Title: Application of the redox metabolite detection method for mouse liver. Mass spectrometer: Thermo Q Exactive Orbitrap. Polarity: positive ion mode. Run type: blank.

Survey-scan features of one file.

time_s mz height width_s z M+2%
1011 227.200 1.8e4 24 - -
1013 137.096 1.9e4 27 - -
1013 125.060 1.7e4 32 - -
1013 197.117 1.4e4 15 - -
1014 164.107 2.0e4 56 - -
1014 164.128 1.8e4 47 - -
1014 118.065 1.7e4 11 - -
1014 159.157 1.6e4 29 - -
1014 196.105 1.6e4 33 - -
1014 96.044 1.4e4 18 - -
1014 408.273 1.4e4 14 - -
1016 91.054 1.3e4 24 - -
1017 111.080 1.7e4 23 - -
1017 199.133 1.3e4 24 - -
1019 163.112 2.6e4 187 - -
1019 304.937 2.2e4 133 - -
1019 570.456 2.1e4 12 - -
1019 261.946 2.0e4 15 - -
1019 170.093 1.5e4 32 - -
1019 178.903 1.4e4 15 - -
1020 254.175 2.3e4 60 - -
1020 182.009 1.4e4 11 - -
1022 155.070 1.7e4 60 - -
1022 195.138 1.6e4 15 - -
1022 166.046 1.4e4 15 - -
1022 266.914 1.3e4 15 - -
1023 129.091 2.1e4 136 - -
1023 151.075 1.7e4 53 - -
1023 284.867 1.5e4 12 - -
1023 302.868 1.5e4 26 - -
1025 125.037 2.4e4 15 - -
1025 759.220 2.3e4 86 - -
1025 394.352 2.1e4 8 - -
1025 181.159 1.7e4 18 - -
1025 235.154 1.7e4 32 - -
1025 152.107 1.6e4 33 - -
1025 417.238 1.6e4 12 - -
1025 288.195 1.4e4 15 - -
1025 370.982 1.2e4 15 - -
1026 215.164 2.1e4 53 - -
1026 204.087 1.7e4 30 - -
1026 88.112 1.6e4 36 - -
1026 209.165 1.6e4 12 - -
1028 87.044 2.1e4 71 - -
1028 339.131 1.7e4 24 - -
1028 193.122 1.7e4 36 - -
1028 96.044 1.6e4 18 - -
1028 179.128 1.6e4 17 - -
1028 275.978 1.4e4 12 - -
1028 204.123 1.2e4 24 - -
1029 211.169 2.6e4 319 - -
1029 453.902 2.3e4 103 - -
1029 111.117 1.8e4 48 - -
1029 285.200 1.7e4 29 - -
1029 284.294 1.6e4 12 - -
1029 269.004 1.5e4 23 - -
1029 182.165 1.5e4 23 - -
1029 136.112 1.4e4 27 - -
1029 614.482 1.3e4 14 - -
1031 160.181 2.7e4 133 - -
1031 141.139 2.4e4 84 - -
1031 194.154 1.7e4 56 - -
1031 297.925 1.7e4 36 - -
1031 166.064 1.7e4 38 - -
1031 380.337 1.4e4 9 - -
1031 201.160 1.3e4 17 - -
1031 344.228 1.2e4 15 - -
1032 159.149 2.0e4 56 - -
1032 453.876 2.0e4 26 - -
1032 127.087 1.8e4 20 - -
1032 358.980 1.8e4 21 - -
1032 142.948 1.6e4 11 - -
1032 460.269 1.6e4 47 - -
1032 143.118 1.3e4 15 - -
1034 174.112 2.1e4 125 - -
1034 212.986 2.0e4 41 - -
1034 143.082 1.9e4 75 - -
1034 178.957 1.1e4 14 - -
1035 326.146 1.6e4 30 - -
1037 203.223 1.9e4 51 - -
1037 120.089 1.9e4 30 - -
1037 121.086 1.8e4 29 - -
1037 293.174 1.7e4 29 - -
1037 255.232 1.4e4 11 - -
1038 230.175 2.5e4 176 - -
1038 418.893 2.3e4 122 - -
1038 187.144 1.3e4 11 - -
1040 125.037 1.9e4 24 - -
1040 550.217 1.7e4 32 - -
1040 155.047 1.6e4 29 - -
1040 124.112 1.5e4 17 - -
1040 686.199 1.4e4 18 - -
1041 159.157 1.7e4 12 - -
1041 208.170 1.5e4 11 - -
1041 212.149 1.2e4 15 - -
1043 489.397 2.4e4 27 - -
1043 143.154 2.1e4 47 - -
1043 175.112 1.8e4 86 - -
1043 193.159 1.7e4 21 - -
1043 480.234 1.5e4 9 - -
1043 175.097 1.4e4 12 - -
1043 352.937 1.2e4 11 - -
1044 182.009 1.8e4 48 - -
1044 220.199 1.8e4 15 - -
1044 185.092 1.7e4 18 - -
1044 465.377 1.6e4 11 - -
1044 300.201 1.3e4 14 - -
1046 261.946 2.1e4 12 - -
1046 125.060 2.0e4 47 - -
1046 230.139 1.9e4 45 - -
1046 360.362 1.9e4 14 - -
1046 170.154 1.5e4 54 - -
1046 155.982 1.4e4 17 - -
1046 201.160 1.4e4 23 - -
1046 166.046 1.4e4 20 - -
1046 268.190 1.3e4 14 - -
1047 74.098 2.4e4 20 - -
1047 136.112 1.8e4 14 - -
1047 326.280 1.8e4 14 - -
1047 159.100 1.6e4 15 - -
1047 174.131 1.4e4 21 - -
1049 122.096 2.5e4 127 - -
1049 339.131 1.7e4 23 - -
1049 137.025 1.6e4 30 - -
1050 211.096 1.9e4 30 - -
1050 173.201 1.5e4 23 - -
1050 179.128 1.4e4 11 - -
1052 112.076 1.4e4 32 - -
1053 685.201 2.6e4 134 - -
1053 96.044 1.6e4 14 - -
1053 196.105 1.5e4 11 - -
1053 220.919 1.5e4 24 - -
1053 309.227 1.5e4 42 - -
1053 108.044 1.4e4 11 - -
1053 181.159 1.2e4 8 - -
1053 130.123 1.2e4 9 - -
1055 121.101 1.9e4 32 - -
1055 152.071 1.7e4 65 - -
1055 214.939 1.6e4 17 - -
1056 125.037 1.8e4 20 - -
1056 166.086 1.6e4 29 - -
1058 708.488 2.2e4 20 - -
1058 166.098 1.9e4 38 - -
1059 140.107 2.5e4 35 - -
1059 221.138 2.2e4 53 - -
1059 234.149 1.8e4 14 - -
1059 213.185 1.7e4 20 - -
1059 305.268 1.4e4 29 - -
1061 376.900 2.3e4 20 - -
1061 468.389 1.8e4 27 - -
1061 223.980 1.8e4 45 - -
1061 312.899 1.7e4 45 - -
1061 227.200 1.7e4 18 - -
1061 208.133 1.6e4 27 - -
1061 476.198 1.3e4 17 - -
1062 222.965 2.1e4 24 - -
1062 164.128 1.8e4 12 - -
1062 269.005 1.7e4 18 - -
1062 210.170 1.1e4 9 - -
1064 212.164 2.3e4 109 - -
1064 100.039 1.9e4 154 - -
1064 116.016 1.9e4 78 - -
1064 285.200 1.3e4 11 - -
1064 172.141 1.3e4 18 - -
1064 99.055 1.1e4 14 - -
1065 224.084 2.3e4 18 - -
1065 116.071 2.2e4 183 - -
1065 118.065 1.6e4 53 - -
1065 294.206 1.5e4 48 - -
1065 165.091 1.5e4 17 - -
1067 144.043 2.1e4 78 - -
1067 182.165 2.0e4 112 - -
1067 159.149 2.0e4 20 - -
1067 160.120 1.9e4 18 - -
1067 312.228 1.8e4 8 - -
1067 133.101 1.8e4 38 - -
1067 159.138 1.7e4 29 - -
1067 158.081 1.6e4 23 - -
1067 89.071 1.5e4 14 - -
1067 84.044 1.3e4 20 - -
1068 759.220 2.1e4 33 - -
1068 145.122 1.8e4 33 - -
1068 148.025 1.8e4 39 - -
1068 199.133 1.5e4 23 - -
1068 173.081 1.3e4 20 - -
1068 187.144 1.1e4 15 - -
1070 277.957 1.7e4 14 - -
1070 203.143 1.6e4 20 - -
1070 422.338 1.2e4 15 - -
1072 375.925 2.6e4 115 - -
1072 413.884 1.9e4 78 - -
1072 193.122 1.6e4 29 - -
1072 221.074 1.4e4 9 - -
1072 155.982 1.0e4 11 - -
1073 167.143 1.6e4 18 - -
1073 166.065 1.6e4 18 - -
1073 212.986 1.6e4 17 - -
1073 198.149 1.5e4 6 - -
1073 256.175 1.4e4 14 - -
1073 220.199 1.2e4 11 - -
